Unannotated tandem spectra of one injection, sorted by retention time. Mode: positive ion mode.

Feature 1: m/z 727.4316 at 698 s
dominant (> 70 %): 686.7712 / 685.7653. major (30–70 %): 724.8555 / 723.8453 / 252.9936 / 227.0599. minor (10–30 %): 725.9309 / 725.7885 / 702.4663 / 585.7123 / 500.4799 / 494.8171 / 475.3386 / 419.4781 / 376.4659 / 353.3824 / 321.0191 / 318.3604 / 306.3219 / 280.3020 / 184.1641 / 119.1494.

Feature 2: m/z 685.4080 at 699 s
dominant (> 70 %): 683.7620. minor (10–30 %): 683.8491 / 682.7377 / 620.8135 / 461.5123 / 371.2809 / 297.2314 / 291.3101 / 276.3042 / 275.2977 / 271.2188 / 137.1624. trace (≤ 10 %): 655.6072 / 621.7131 / 456.4561 / 313.2915 / 304.3398 / 278.7748 / 272.2229 / 267.1233 / 247.2478 / 155.1903.

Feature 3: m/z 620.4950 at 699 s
dominant (> 70 %): 207.2015. major (30–70 %): 618.8155. minor (10–30 %): 618.7152 / 618.6693 / 617.7620 / 617.7010 / 355.3804 / 291.3298 / 275.3388 / 263.2883 / 241.2931 / 227.0580 / 208.2032 / 123.8738. trace (≤ 10 %): 319.3527 / 295.3468 / 293.3547 / 292.3442 / 271.2221 / 194.2234 / 178.0194 / 122.1583.

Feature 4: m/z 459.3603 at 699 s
dominant (> 70 %): 457.4912 / 393.4023. major (30–70 %): 456.6688 / 456.5338 / 456.5035 / 456.4689 / 441.4703 / 440.8849 / 423.1604 / 415.4604 / 394.4789 / 394.3986 / 389.1987 / 322.9057 / 322.0191 / 303.2573 / 266.0182 / 231.2027 / 189.1660 / 184.9812 / 159.0425 / 153.0255.

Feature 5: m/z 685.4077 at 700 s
dominant (> 70 %): 683.7673. minor (10–30 %): 682.9774 / 681.8636 / 681.7307 / 665.7965 / 664.7946 / 651.2300 / 618.8147 / 617.8090 / 491.6708 / 371.2816 / 361.4105 / 299.2071 / 290.2819 / 261.2344 / 250.2748 / 235.2463 / 230.2898 / 227.0621 / 171.1575 / 159.0406 / 122.1549.

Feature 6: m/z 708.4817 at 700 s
dominant (> 70 %): 663.7787 / 495.5066. major (30–70 %): 664.7771 / 551.5994 / 496.5106 / 439.4193. minor (10–30 %): 705.8373 / 665.7852 / 607.6921 / 497.5136. trace (≤ 10 %): 706.1329 / 639.7284 / 609.6836 / 608.6873 / 553.6122 / 552.6010 / 440.4205 / 360.4235 / 265.2756 / 261.2576 / 227.0639 / 161.2119.

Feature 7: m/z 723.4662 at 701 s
dominant (> 70 %): 685.7698. major (30–70 %): 686.7742. trace (≤ 10 %): 687.7785 / 611.6652 / 499.4866.

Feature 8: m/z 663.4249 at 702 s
dominant (> 70 %): 495.5069. major (30–70 %): 607.6998 / 496.5147. minor (10–30 %): 661.8511 / 661.7740 / 660.8766 / 608.6908 / 552.5983 / 551.6086 / 497.5117 / 495.6892 / 440.4258 / 439.4182 / 433.4167 / 383.3288 / 363.1058 / 319.3937 / 253.0170 / 252.9948 / 235.2443 / 217.1848 / 188.0899.

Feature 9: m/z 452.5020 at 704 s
dominant (> 70 %): 450.5084 / 450.4610 / 413.4854 / 379.3521 / 378.3602 / 313.3006 / 217.9073 / 159.1921. major (30–70 %): 450.4061 / 385.3711 / 384.8973 / 283.0942.

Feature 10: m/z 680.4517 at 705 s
dominant (> 70 %): 663.6166 / 495.3876. major (30–70 %): 664.6200. minor (10–30 %): 665.6228 / 552.4620 / 551.4612 / 496.3928 / 440.3118 / 439.3100. trace (≤ 10 %): 678.6740 / 678.6335 / 677.6464 / 608.5394 / 607.5408 / 455.3320 / 427.3962 / 383.2325 / 343.3051 / 209.2399.

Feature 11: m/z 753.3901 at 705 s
dominant (> 70 %): 685.6025. major (30–70 %): 686.6081. minor (10–30 %): 751.6935 / 687.6104 / 419.3539 / 363.0156 / 219.2006 / 94.0890. trace (≤ 10 %): 751.7545 / 750.7271 / 710.7729 / 685.6862 / 499.4240 / 495.3868 / 430.1948 / 419.8624 / 343.2756 / 308.0412 / 302.2141 / 227.0116 / 130.0247 / 53.9147.

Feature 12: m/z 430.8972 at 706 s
dominant (> 70 %): 227.0086. minor (10–30 %): 159.0039. trace (≤ 10 %): 429.2769 / 428.4835 / 363.0126 / 311.3731 / 228.0144.

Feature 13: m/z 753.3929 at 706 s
dominant (> 70 %): 685.6066. major (30–70 %): 686.6080. minor (10–30 %): 751.7256 / 709.5609 / 687.6082 / 266.0328. trace (≤ 10 %): 751.6804 / 750.7261 / 711.5826 / 704.5807 / 688.8459 / 684.6093 / 683.6199 / 682.6174 / 647.6015 / 305.3202 / 301.0711 / 244.7291 / 227.0087 / 193.1329 / 147.1037 / 94.0900.

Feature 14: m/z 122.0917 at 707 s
dominant (> 70 %): 107.1258 / 106.1179. minor (10–30 %): 120.1396 / 108.1280 / 106.9311 / 104.9370 / 104.0042 / 103.1097 / 97.1169 / 94.1119 / 93.1023 / 92.0947. trace (≤ 10 %): 120.1614 / 105.1206.

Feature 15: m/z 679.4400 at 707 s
dominant (> 70 %): 663.7856. major (30–70 %): 664.7867 / 551.6016 / 495.5166 / 455.4452 / 439.4239. minor (10–30 %): 607.6935 / 569.6376 / 567.6285 / 496.5186 / 456.4458 / 375.4389. trace (≤ 10 %): 677.8638 / 676.8046 / 665.8035 / 608.6971 / 568.6241 / 553.6116 / 497.5227 / 440.4270 / 376.4377 / 227.0665.

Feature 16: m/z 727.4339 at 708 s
dominant (> 70 %): 685.7784. major (30–70 %): 686.7817. minor (10–30 %): 687.7860.

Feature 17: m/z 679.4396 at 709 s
dominant (> 70 %): 663.7791 / 455.4415. major (30–70 %): 375.4348. minor (10–30 %): 665.7928 / 664.7842 / 613.6422 / 567.6210 / 551.5990 / 496.5136 / 495.5081 / 456.4457 / 439.4209 / 376.4389. trace (≤ 10 %): 677.8568 / 677.8082 / 677.7446 / 661.7777 / 635.0101 / 607.6906 / 552.6043 / 497.5237 / 456.0550.

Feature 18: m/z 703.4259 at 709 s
dominant (> 70 %): 663.7764 / 551.6019 / 495.5121 / 227.0643. major (30–70 %): 701.7518 / 499.1517 / 439.4186 / 431.1236 / 363.1052 / 159.0424. minor (10–30 %): 701.8716 / 700.9780 / 682.8082 / 607.6916 / 567.1669 / 506.6072 / 503.7169 / 383.3353 / 363.0224 / 319.3866 / 307.2413 / 231.1405.

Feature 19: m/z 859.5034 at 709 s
dominant (> 70 %): 857.1108 / 522.8586 / 227.0647. major (30–70 %): 856.0709 / 605.6998 / 601.7037 / 578.7235 / 564.4932 / 541.2734 / 516.4174 / 439.1797 / 434.4949 / 423.1015 / 403.4856 / 383.4066 / 363.0941 / 353.0298 / 351.1397 / 319.3973 / 281.3150 / 243.0634 / 201.1714.

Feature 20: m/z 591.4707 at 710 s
dominant (> 70 %): 538.8585 / 525.5519. major (30–70 %): 589.7827 / 589.6725 / 589.5868 / 547.7060 / 523.5598 / 517.6749 / 509.5192 / 389.0558 / 369.4109 / 292.3421 / 291.3439 / 253.0001 / 251.1680 / 235.2424 / 231.2102 / 211.9305 / 201.0528 / 173.1643 / 157.0692 / 135.1795.

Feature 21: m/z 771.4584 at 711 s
dominant (> 70 %): 227.0631. major (30–70 %): 499.1429. minor (10–30 %): 769.9226 / 567.1567 / 501.1449 / 448.1267 / 444.5174 / 431.1277 / 399.4614 / 363.1054 / 360.3974 / 333.2762 / 198.0746 / 159.0452 / 110.1293 / 108.1356. trace (≤ 10 %): 707.3052 / 587.7158 / 511.7396 / 396.2215 / 365.1406 / 135.1813.

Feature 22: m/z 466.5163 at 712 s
dominant (> 70 %): 463.9983 / 227.0614. major (30–70 %): 463.5158 / 266.0928. minor (10–30 %): 464.5357 / 427.5127 / 393.4087 / 383.3619 / 379.3928 / 341.3667 / 308.0569 / 294.3252 / 271.2913 / 261.2383 / 259.1063 / 250.0513 / 239.2014 / 202.1740 / 184.1971 / 161.1336 / 157.1758 / 130.0509.

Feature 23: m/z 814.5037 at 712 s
dominant (> 70 %): 502.5142. major (30–70 %): 504.5161 / 503.5181 / 462.4637 / 458.5023. minor (10–30 %): 812.0450 / 521.5453 / 519.5549 / 518.5561 / 517.5460 / 505.5178 / 500.5331 / 460.5067 / 459.5000 / 227.0603. trace (≤ 10 %): 811.9709 / 537.5089 / 522.8442 / 516.5388 / 464.4665 / 463.4671 / 439.5179.

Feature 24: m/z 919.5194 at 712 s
dominant (> 70 %): 503.4864. major (30–70 %): 504.4934. minor (10–30 %): 918.0163 / 917.1577 / 916.1337 / 902.9753 / 625.5382 / 609.5624 / 607.5584 / 602.7756 / 565.5284 / 563.5358 / 522.8540 / 434.5343 / 227.0612. trace (≤ 10 %): 643.5626 / 608.5485 / 559.5259 / 536.4967 / 520.5056 / 448.1547 / 431.1273.

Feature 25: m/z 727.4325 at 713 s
dominant (> 70 %): 685.7680. major (30–70 %): 686.7735. minor (10–30 %): 725.8857 / 687.7777. trace (≤ 10 %): 725.7704 / 724.8542 / 706.9074 / 706.8016 / 688.7834 / 685.6832 / 682.8538 / 593.8649 / 588.7725 / 499.4945 / 347.4131 / 321.2592 / 311.3359 / 306.0268 / 223.2811 / 215.1877 / 198.0682 / 121.1572.

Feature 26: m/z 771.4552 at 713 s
dominant (> 70 %): 227.0620. major (30–70 %): 635.2020 / 567.1777 / 499.1454 / 431.1262 / 159.0451. minor (10–30 %): 769.9138 / 769.8480 / 768.9859 / 768.9271 / 704.9399 / 580.5945 / 567.2181 / 515.5513 / 363.1018 / 310.1463 / 307.2538 / 291.3377 / 219.2157 / 201.0518 / 108.1331 / 95.1310.

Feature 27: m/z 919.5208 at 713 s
dominant (> 70 %): 503.4893. major (30–70 %): 522.8492 / 504.4927. minor (10–30 %): 918.0059 / 917.0665 / 607.5561 / 380.0977 / 227.0630. trace (≤ 10 %): 917.0084 / 902.9929 / 647.7327 / 643.5555 / 625.5206 / 623.5660 / 591.5425 / 565.5380 / 523.8568 / 505.5011 / 495.8185 / 396.4616 / 257.2313 / 248.1153.

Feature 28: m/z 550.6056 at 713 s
dominant (> 70 %): 547.7385 / 482.5050 / 481.4903. major (30–70 %): 548.8479 / 548.7051 / 548.5455 / 548.1313 / 547.8508 / 547.6661 / 530.7806 / 520.5973 / 517.0515 / 507.8407 / 491.5238 / 481.5872 / 464.7447 / 293.2973 / 271.2458 / 270.2620 / 245.3013 / 234.2818 / 199.1906.

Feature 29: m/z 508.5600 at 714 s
dominant (> 70 %): 506.5559 / 505.5599 / 477.0155 / 469.5625. major (30–70 %): 506.7064 / 505.7869 / 505.4839 / 467.5501 / 464.7264 / 464.5333 / 442.5136 / 441.5170 / 407.3121 / 365.3979 / 359.3085 / 357.3339 / 207.2287 / 201.0541 / 200.2392 / 189.1274 / 155.1405 / 127.1003.

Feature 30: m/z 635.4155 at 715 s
dominant (> 70 %): 411.3915. major (30–70 %): 431.1259 / 363.1012 / 227.0621 / 159.0410. minor (10–30 %): 633.8419 / 633.7733 / 632.2099 / 524.5736 / 523.5739 / 419.1322 / 413.4015 / 412.4003 / 335.3811 / 331.3820 / 295.0832 / 293.3154 / 263.2946 / 145.1821. trace (≤ 10 %): 632.7755 / 569.5874 / 205.2250.

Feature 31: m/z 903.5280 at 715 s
dominant (> 70 %): 227.0621. major (30–70 %): 635.1855 / 627.5479 / 609.5259. minor (10–30 %): 885.9627 / 835.0058 / 771.2194 / 703.1995 / 643.7744 / 628.6063 / 628.5483 / 626.5712 / 625.5813 / 607.5538 / 599.5532 / 567.4997 / 567.1642 / 540.4973 / 539.4966 / 467.7732 / 335.3791 / 277.8282.

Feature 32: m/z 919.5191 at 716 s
dominant (> 70 %): 503.4890. major (30–70 %): 917.9921. minor (10–30 %): 917.0673 / 608.5565 / 607.5519 / 520.5079 / 506.4972 / 504.4960. trace (≤ 10 %): 882.8877 / 873.9653 / 814.9597 / 625.5453 / 620.7351 / 619.5751 / 591.5535 / 548.5175 / 547.5007 / 537.5189 / 505.4970 / 441.4490 / 431.1307 / 229.0614.

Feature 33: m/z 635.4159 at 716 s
dominant (> 70 %): 411.3876. major (30–70 %): 431.1233 / 363.1041 / 331.3838 / 227.0621 / 159.0436. minor (10–30 %): 633.8262 / 633.7815 / 633.7361 / 632.8190 / 569.5994 / 524.5776 / 523.5705 / 499.1439 / 471.5576 / 412.3934 / 335.3797 / 285.1943 / 265.2685 / 149.1642. trace (≤ 10 %): 568.4073 / 373.8482.

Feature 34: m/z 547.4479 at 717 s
dominant (> 70 %): 545.6669 / 481.4998. major (30–70 %): 545.7957 / 545.7385 / 545.6351 / 545.5911 / 544.8057 / 544.6882 / 532.4928 / 528.7411 / 508.7925 / 465.7443 / 425.2920 / 416.3612 / 380.1134 / 377.3242 / 345.2534 / 303.2500 / 262.2328 / 251.2704 / 249.2707 / 227.0630.

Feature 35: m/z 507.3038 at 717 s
dominant (> 70 %): 504.7497. major (30–70 %): 505.7516 / 441.5089. minor (10–30 %): 505.6594 / 505.5992 / 505.5584 / 478.7782 / 463.5001 / 460.4452 / 442.5114 / 442.1477 / 437.4514 / 421.0864 / 369.3277 / 313.2771 / 301.3164 / 268.2858 / 206.2585 / 200.1971 / 192.1922 / 160.1669 / 144.1453.

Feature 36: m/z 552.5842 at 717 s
dominant (> 70 %): 550.8961. minor (10–30 %): 550.7559 / 549.7518 / 549.6210 / 464.7485. trace (≤ 10 %): 550.6542 / 549.9193 / 537.5432 / 533.7239 / 521.0882 / 518.6010 / 484.5056 / 465.4720 / 327.3202 / 279.3066 / 227.0563 / 219.2801 / 215.1989 / 169.1654 / 147.0782 / 133.1334 / 125.1621.

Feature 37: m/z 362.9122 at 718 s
dominant (> 70 %): 227.0618. major (30–70 %): 159.0420. minor (10–30 %): 361.3119 / 160.0436. trace (≤ 10 %): 361.3936 / 360.4463 / 360.4068 / 306.3155 / 295.1244 / 283.3234 / 257.1996 / 239.2719 / 228.0624 / 207.2290 / 183.1824 / 177.0724 / 130.0462.

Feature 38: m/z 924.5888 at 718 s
dominant (> 70 %): 893.0266 / 504.4939. major (30–70 %): 922.0150 / 920.9998 / 894.0302 / 537.4764 / 505.5008 / 503.4758 / 442.4453 / 227.0614 / 136.1826. minor (10–30 %): 923.0201 / 922.4585 / 817.8384 / 689.8620 / 647.6241 / 608.6145 / 608.5502 / 607.5640 / 580.5583 / 562.4861 / 487.1342.

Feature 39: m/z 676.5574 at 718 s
dominant (> 70 %): 674.9713 / 674.9340 / 673.9349 / 673.8777 / 673.8339 / 658.8956 / 574.7661 / 455.4397 / 257.2284. major (30–70 %): 650.2864 / 567.6345 / 525.5377 / 495.5164 / 402.1314 / 389.4814 / 351.3987 / 351.3651 / 337.1240 / 321.3622 / 257.1996 / 229.2093 / 125.1068.

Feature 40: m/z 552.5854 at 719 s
dominant (> 70 %): 550.8961. major (30–70 %): 550.7637. minor (10–30 %): 551.0300 / 550.8136 / 550.6747 / 550.6189 / 550.5511 / 549.8582 / 549.7510 / 549.6055 / 538.5594 / 520.8362 / 483.7550 / 482.4903 / 481.5008 / 271.2801 / 271.2592 / 253.0028 / 201.0544 / 159.0428 / 123.1018 / 122.1583.

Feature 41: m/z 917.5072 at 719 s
dominant (> 70 %): 503.4875. major (30–70 %): 565.5152 / 504.4914. minor (10–30 %): 914.0836 / 914.0204 / 901.9785 / 900.9645 / 899.9648 / 874.9766 / 873.9749 / 857.9312 / 841.9265 / 830.9299 / 813.9186 / 639.5847 / 623.5916 / 607.5532 / 547.4974 / 537.5101 / 503.5591 / 491.4470 / 227.0608.

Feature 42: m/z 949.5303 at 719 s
dominant (> 70 %): 707.6480 / 517.5091. major (30–70 %): 946.1102 / 709.6508 / 708.6493 / 622.5840 / 621.5702 / 535.5250 / 522.8558 / 518.5065. minor (10–30 %): 947.1757 / 918.9951 / 695.8401 / 675.5999 / 620.5908 / 619.5824 / 545.5324 / 534.5212 / 507.5444 / 425.1355 / 363.1086 / 266.0916.

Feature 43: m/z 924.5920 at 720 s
dominant (> 70 %): 504.4938 / 503.4906 / 227.0613. major (30–70 %): 923.0255 / 922.9810 / 922.4606 / 922.0091 / 920.9988 / 894.0316 / 893.0308 / 632.5543 / 608.5566 / 607.5756 / 595.6445 / 548.5059 / 522.8469 / 502.4715 / 501.5487 / 494.8109 / 431.1207 / 349.3632 / 157.1802.

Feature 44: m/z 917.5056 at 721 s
dominant (> 70 %): 503.4869. major (30–70 %): 857.9381 / 830.9293 / 565.5186 / 537.5095 / 504.4908. minor (10–30 %): 901.9756 / 900.9691 / 899.9705 / 873.9720 / 872.9617 / 858.9330 / 815.9382 / 814.9231 / 813.9260 / 607.5503 / 566.5190 / 548.5074 / 538.5187 / 522.8560 / 466.7581 / 227.0614.

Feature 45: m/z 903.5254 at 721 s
dominant (> 70 %): 227.0609. major (30–70 %): 625.5822 / 575.5464 / 540.4918. minor (10–30 %): 901.9755 / 885.9819 / 771.2170 / 661.6086 / 628.5520 / 627.5460 / 626.5699 / 608.5468 / 607.5504 / 567.4986 / 565.5197 / 541.5064 / 538.5102 / 521.5060 / 506.4800 / 505.4721 / 499.1539 / 295.0795.

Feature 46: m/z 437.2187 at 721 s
dominant (> 70 %): 434.4947. major (30–70 %): 435.5004 / 383.3335 / 373.0056 / 321.0180 / 305.3090 / 303.3018 / 280.2188 / 266.0893 / 233.2621 / 217.0248 / 149.0995. minor (10–30 %): 435.4155 / 422.4761 / 371.3360 / 345.4234 / 301.1010 / 299.2592 / 253.1893 / 167.1081.

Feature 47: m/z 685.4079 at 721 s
dominant (> 70 %): 683.7687. minor (10–30 %): 683.8510 / 682.7634 / 379.9890 / 343.3901 / 303.3098 / 266.0925 / 235.2427 / 227.0621 / 183.1848 / 150.1967. trace (≤ 10 %): 682.9496 / 669.8988 / 617.8417 / 488.4393 / 444.6709 / 373.4132 / 371.3849 / 347.3611 / 225.1494 / 213.2379 / 176.0406.

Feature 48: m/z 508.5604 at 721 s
dominant (> 70 %): 441.5163. major (30–70 %): 506.7752 / 506.4633 / 505.7630 / 505.5885 / 492.8221 / 466.7412 / 462.2279 / 437.4483 / 425.3944 / 425.3451 / 421.4272 / 343.1850 / 327.3560 / 318.9574 / 276.1780 / 266.1023 / 247.1317 / 239.1946 / 213.2030 / 171.1492 / 166.1727.

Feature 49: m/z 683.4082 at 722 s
dominant (> 70 %): 227.0588. major (30–70 %): 681.6446 / 680.7510 / 663.7626 / 658.5393 / 615.6409 / 614.6285 / 613.6405 / 569.6599 / 495.5032 / 475.6766 / 466.4525 / 405.4575 / 347.4125 / 344.3951 / 311.1625 / 271.3000 / 266.1052 / 256.0700 / 235.2575 / 209.1212 / 159.0399.

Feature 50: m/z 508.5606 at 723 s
dominant (> 70 %): 505.7821 / 441.5114. major (30–70 %): 506.7953 / 506.0606 / 505.6808 / 465.2151 / 455.9871 / 441.9794 / 438.4565 / 437.4500 / 403.2519 / 377.2693 / 370.1386 / 366.3416 / 345.3600 / 327.3844 / 306.1161 / 305.1208 / 289.3183 / 267.1030 / 227.0644 / 113.1173.

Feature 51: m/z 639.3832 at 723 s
dominant (> 70 %): 569.5921. major (30–70 %): 637.7772 / 637.6734 / 637.4748 / 636.7431 / 635.8223 / 559.7415 / 539.6719 / 502.5157 / 433.4625 / 433.1559 / 351.4089 / 332.3882 / 328.3828 / 315.3304 / 312.3540 / 266.0889 / 227.0660 / 225.2178 / 189.1764 / 139.1556 / 113.0961.

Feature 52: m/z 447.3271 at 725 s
dominant (> 70 %): 445.4532 / 445.3982 / 445.3199 / 379.2105 / 306.1761 / 294.9425 / 275.1678 / 275.1249 / 250.1993 / 245.1037 / 243.9400 / 241.0576 / 226.9511 / 165.9173 / 134.8582. major (30–70 %): 445.2453 / 444.2965 / 381.2868 / 309.9697 / 306.2109 / 245.9457 / 127.1124.

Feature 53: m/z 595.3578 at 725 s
dominant (> 70 %): 525.2891 / 362.9219. major (30–70 %): 593.5032 / 593.4380 / 578.4319 / 556.4530 / 527.2850 / 509.2557 / 506.5757 / 494.5626 / 379.9240 / 352.7614 / 329.2516 / 295.2296 / 275.1942 / 263.1724 / 255.2900 / 226.9513 / 179.1449 / 161.0167 / 158.9626 / 122.0919.

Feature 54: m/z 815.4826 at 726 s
dominant (> 70 %): 813.6416 / 812.6456 / 522.5916 / 226.9493. major (30–70 %): 813.7292 / 813.5733 / 813.5055 / 812.7165 / 811.6440 / 558.4219 / 539.2640 / 538.2551 / 466.5308 / 458.2798 / 436.2644 / 401.3077 / 384.3005 / 249.1113 / 220.0371 / 189.1254 / 165.0878 / 150.1322.

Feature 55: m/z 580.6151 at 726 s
dominant (> 70 %): 536.5757 / 493.5432 / 492.5501 / 311.9314 / 226.9493. major (30–70 %): 578.6475 / 578.5983 / 578.5543 / 578.5174 / 537.5910 / 523.3986 / 522.2791 / 465.5236 / 461.2456 / 441.2962 / 380.2150 / 362.9374 / 282.3185 / 282.1643 / 227.9599 / 158.9626 / 137.0254.

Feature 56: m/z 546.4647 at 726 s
dominant (> 70 %): 481.2614. major (30–70 %): 544.5451 / 298.3453. minor (10–30 %): 544.5084 / 418.2555 / 410.2072 / 341.2102 / 325.0795 / 323.2986 / 305.1984 / 281.1223 / 275.2471 / 268.2885 / 231.0926 / 227.0894 / 226.9497 / 209.0425 / 184.8961 / 151.1519 / 150.1248 / 130.1596 / 122.0941.

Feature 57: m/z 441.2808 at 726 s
dominant (> 70 %): 438.2392 / 304.9803. major (30–70 %): 439.2370 / 438.5053 / 438.3700 / 437.2431 / 399.3612 / 383.2218 / 372.1691 / 371.1614 / 315.1581 / 315.1109 / 307.3203 / 284.0706 / 275.1125 / 265.9668 / 263.1248 / 216.9226 / 187.0544 / 176.0609 / 115.0755 / 95.1059.

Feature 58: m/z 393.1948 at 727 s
dominant (> 70 %): 361.1889 / 347.1927 / 315.1710 / 289.1142 / 281.1832 / 227.1290 / 226.9525 / 148.0778. major (30–70 %): 391.2501 / 391.1820 / 391.0808 / 390.2651 / 370.4116 / 327.1434 / 292.8145 / 276.9807 / 269.9871 / 269.1636 / 259.0504 / 158.9605 / 154.0731 / 133.9633.

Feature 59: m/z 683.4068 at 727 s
dominant (> 70 %): 226.9477. major (30–70 %): 681.5553 / 679.4978 / 611.9318 / 583.3262 / 566.9067 / 525.4739 / 525.4191 / 513.3726 / 495.2725 / 466.5394 / 463.3695 / 435.2105 / 311.0156 / 283.2393 / 267.0064 / 259.1081 / 235.1403 / 213.1084 / 164.0797 / 159.1262 / 120.8661.

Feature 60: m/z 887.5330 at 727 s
dominant (> 70 %): 466.5366. major (30–70 %): 575.2789. minor (10–30 %): 885.7243 / 885.6476 / 885.4178 / 885.3132 / 884.7805 / 884.5567 / 883.8018 / 883.6858 / 869.5561 / 827.5516 / 707.4359 / 661.4786 / 593.2850 / 494.5756 / 472.2798 / 468.5478 / 467.5355 / 464.2910 / 226.9515 / 197.9828.

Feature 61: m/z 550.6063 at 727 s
dominant (> 70 %): 481.2611. major (30–70 %): 548.4767 / 547.4760 / 268.3008. minor (10–30 %): 548.6262 / 547.5968 / 520.5720 / 508.5515 / 483.3381 / 483.2637 / 465.5204 / 464.5253 / 451.2742 / 426.2189 / 413.2372 / 379.9018 / 347.1779 / 299.3586 / 275.1178 / 247.1182 / 232.9790 / 150.1313.

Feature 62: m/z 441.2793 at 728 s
dominant (> 70 %): 439.2353 / 438.2429. major (30–70 %): 439.5163 / 439.3405 / 438.5093 / 438.4603 / 437.2252 / 427.4059 / 399.2506 / 394.4085 / 385.3430 / 372.1647 / 371.2038 / 371.1554 / 368.3795 / 309.1678 / 287.1607 / 245.0695 / 232.1285 / 216.1781 / 188.0677 / 107.0869.

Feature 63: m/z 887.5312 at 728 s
dominant (> 70 %): 466.5323. major (30–70 %): 593.2679 / 575.2635 / 468.5418 / 467.5390 / 362.9257 / 226.9507. minor (10–30 %): 885.6448 / 885.5822 / 885.3134 / 884.8464 / 884.7876 / 884.7025 / 884.6417 / 606.9090 / 572.3549 / 523.5961 / 522.5999 / 506.3116 / 426.3327 / 351.2119 / 315.1877.

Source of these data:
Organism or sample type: Cyanobacteria
Mass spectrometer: maXis
Preparation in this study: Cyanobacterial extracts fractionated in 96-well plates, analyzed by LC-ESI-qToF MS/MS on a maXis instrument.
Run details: method: LC-ESI-qToF MS/MS, maXis
Project: Cyanobacteria
